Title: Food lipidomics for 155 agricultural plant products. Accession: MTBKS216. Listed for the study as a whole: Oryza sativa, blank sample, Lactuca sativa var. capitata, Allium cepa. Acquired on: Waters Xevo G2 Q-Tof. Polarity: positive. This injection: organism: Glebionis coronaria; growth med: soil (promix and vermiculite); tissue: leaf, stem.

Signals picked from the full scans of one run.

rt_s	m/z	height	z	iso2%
587	199.169	3.2e2	-	-
588	1490.057	4.4e2	-	-
588	1046.879	4.3e2	1	-
589	188.955	6.2e2	-	-
589	1026.851	4.1e2	-	-
589	713.972	3.9e2	-	-
589	952.882	4.6e2	-	-
589	872.603	4.4e2	1	-
590	893.523	6.5e2	-	-
590	1048.908	5.2e2	-	-
590	1427.968	4.2e2	-	-
590	719.449	3.1e2	-	-
590	714.498	1.4e3	-	-
590	139.121	3.0e2	-	-
591	391.281	1.3e3	1	-
591	714.507	8.6e2	-	-
591	982.859	5.0e2	-	-
591	747.597	4.2e2	-	-
591	536.424	4.8e2	-	-
591	1428.949	4.2e2	1	-
591	149.025	6.3e2	-	-
591	894.551	5.1e2	-	-
591	537.434	3.9e2	-	-
591	664.701	3.2e2	-	-
591	782.559	3.9e2	-	-
591	167.035	3.7e2	-	-
591	717.453	3.4e2	-	-
592	129.104	3.7e2	-	-
592	716.515	3.3e2	-	-
592	712.492	7.9e2	-	-
592	190.958	7.8e2	-	-
592	575.506	6.3e2	-	-
592	695.452	4.3e2	-	-
592	125.109	3.9e2	-	-
592	688.485	4.7e2	-	-
592	1062.881	4.7e2	-	-
593	713.463	5.1e2	-	-
593	279.155	3.6e2	-	-
593	427.375	3.1e2	-	-
593	409.387	4.0e2	-	-
593	1488.014	3.0e2	-	-
593	858.781	8.2e2	-	-
593	846.784	4.2e2	-	-
593	673.476	4.1e2	-	-
593	847.796	5.4e2	-	-
594	958.870	6.0e2	1	35
594	848.821	3.9e2	-	-
594	932.875	5.4e2	-	-
594	784.561	3.5e2	-	-
594	139.125	3.3e2	-	-
594	690.513	7.8e2	-	-
594	118.089	4.0e2	-	-
594	149.933	1.1e3	-	-
594	932.863	5.4e2	-	-
594	171.149	4.3e2	-	-
595	1501.399	5.3e2	1	-
595	537.438	4.6e2	-	-
595	756.546	3.1e2	-	-
595	149.025	6.7e2	-	-
595	537.446	6.3e2	-	-
595	691.507	4.7e2	-	-
595	933.846	4.6e2	-	-
595	899.812	3.0e2	-	-
595	715.498	4.5e2	1	-
596	893.538	6.8e2	-	-
596	782.561	5.8e2	-	-
596	391.283	1.4e3	-	-
596	714.491	8.8e2	-	-
596	151.122	3.3e2	-	-
596	149.026	6.1e2	-	-
596	241.205	3.7e2	-	-
597	690.491	8.5e2	-	-
597	392.289	6.4e2	-	-
597	911.838	5.8e2	-	-
597	948.672	3.9e2	-	-
597	1057.968	6.7e2	-	-
597	1058.988	3.5e2	-	-
597	758.558	7.2e2	1	-
597	900.847	5.3e2	-	-
597	129.104	4.7e2	-	-
597	780.538	3.4e2	-	-
597	338.335	3.0e2	-	-
597	778.531	3.5e2	-	-
598	1465.016	3.6e2	-	-
598	167.035	3.1e2	-	-
598	871.569	1.2e3	-	-
598	170.131	9.4e2	-	-
598	947.676	4.5e2	-	-
598	279.164	3.4e2	-	-
598	894.549	4.0e2	-	-
598	900.817	3.1e2	-	-
599	1057.991	6.5e2	-	-
599	712.496	5.6e2	-	-
599	884.821	4.3e2	-	-
599	949.679	4.8e2	-	-
599	537.439	4.7e2	-	-
599	901.835	4.4e2	-	-
599	777.790	4.2e2	-	-
599	716.517	3.6e2	-	-
599	950.662	3.1e2	-	-
